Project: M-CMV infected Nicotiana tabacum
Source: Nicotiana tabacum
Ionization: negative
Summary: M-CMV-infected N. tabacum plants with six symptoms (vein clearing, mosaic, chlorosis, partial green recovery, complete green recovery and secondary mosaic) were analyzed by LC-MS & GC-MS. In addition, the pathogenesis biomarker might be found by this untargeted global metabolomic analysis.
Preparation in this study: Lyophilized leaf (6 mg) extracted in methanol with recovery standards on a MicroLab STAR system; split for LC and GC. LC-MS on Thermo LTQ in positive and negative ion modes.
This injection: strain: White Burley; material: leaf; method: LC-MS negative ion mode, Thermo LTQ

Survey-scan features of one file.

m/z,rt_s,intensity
175.1,37,2.8e4
81.0,37,2.8e4
326.9,37,2.2e4
193.0,37,1.8e4
400.7,37,1.8e4
271.0,37,1.4e4
383.0,37,1.4e4
268.9,37,1.2e4
129.1,37,1.1e4
345.0,37,1.1e4
233.0,37,1.1e4
342.9,37,1.1e4
83.0,37,1.0e4
404.9,37,8.8e3
201.1,37,8.7e3
182.1,37,6.5e3
111.1,37,6.5e3
421.0,37,6.4e3
196.0,37,6.0e3
254.0,38,2.2e4
198.1,38,1.5e4
252.9,38,1.4e4
171.0,38,1.3e4
227.1,38,1.2e4
309.0,38,1.2e4
439.0,38,1.1e4
229.0,38,8.8e3
283.1,38,8.5e3
247.0,38,8.1e3
184.0,38,7.2e3
220.0,38,6.0e3
125.0,38,9.3e4
131.1,38,3.4e4
236.0,38,2.1e4
235.0,38,1.5e4
237.0,38,1.3e4
137.9,38,1.3e4
292.0,38,1.2e4
336.8,38,9.9e3
309.8,38,6.7e3
237.9,38,6.4e3
338.0,39,7.2e3
194.0,39,5.7e3
162.9,39,2.7e5
161.9,39,1.3e5
262.8,39,4.7e4
263.8,39,4.7e4
261.8,39,3.5e4
363.7,39,2.4e4
364.8,39,2.4e4
362.8,39,2.3e4
465.8,39,1.8e4
464.7,39,1.6e4
501.6,39,1.3e4
360.8,39,1.1e4
566.7,39,9.5e3
463.7,39,7.9e3
401.8,39,6.8e3
568.8,39,6.6e3
398.7,39,6.5e3
603.8,39,6.4e3
704.7,39,6.3e3
768.6,39,5.9e3
366.9,39,5.8e3
123.9,39,2.6e5
260.8,39,2.9e4
246.0,39,1.7e4
361.8,39,1.6e4
108.0,39,1.0e4
502.8,39,9.3e3
399.7,39,7.2e3
667.6,39,6.2e3
244.9,40,1.3e4
287.0,40,1.3e4
387.0,40,5.7e3
249.1,40,1.1e5
145.1,40,9.4e4
373.2,40,6.0e4
118.1,40,2.3e4
248.1,40,2.1e4
370.0,40,1.6e4
331.3,40,1.5e4
268.0,40,1.2e4
317.2,40,6.3e3
449.0,40,6.2e3
186.1,41,4.8e5
185.2,41,1.7e5
373.1,41,8.7e4
332.2,41,6.1e4
232.1,41,4.8e4
372.3,41,4.0e4
184.2,41,3.7e4
411.1,41,3.6e4
149.1,41,2.4e4
167.2,41,2.3e4
222.2,41,2.2e4
286.0,41,1.8e4
318.1,41,1.6e4
224.1,41,1.5e4
410.1,41,1.5e4
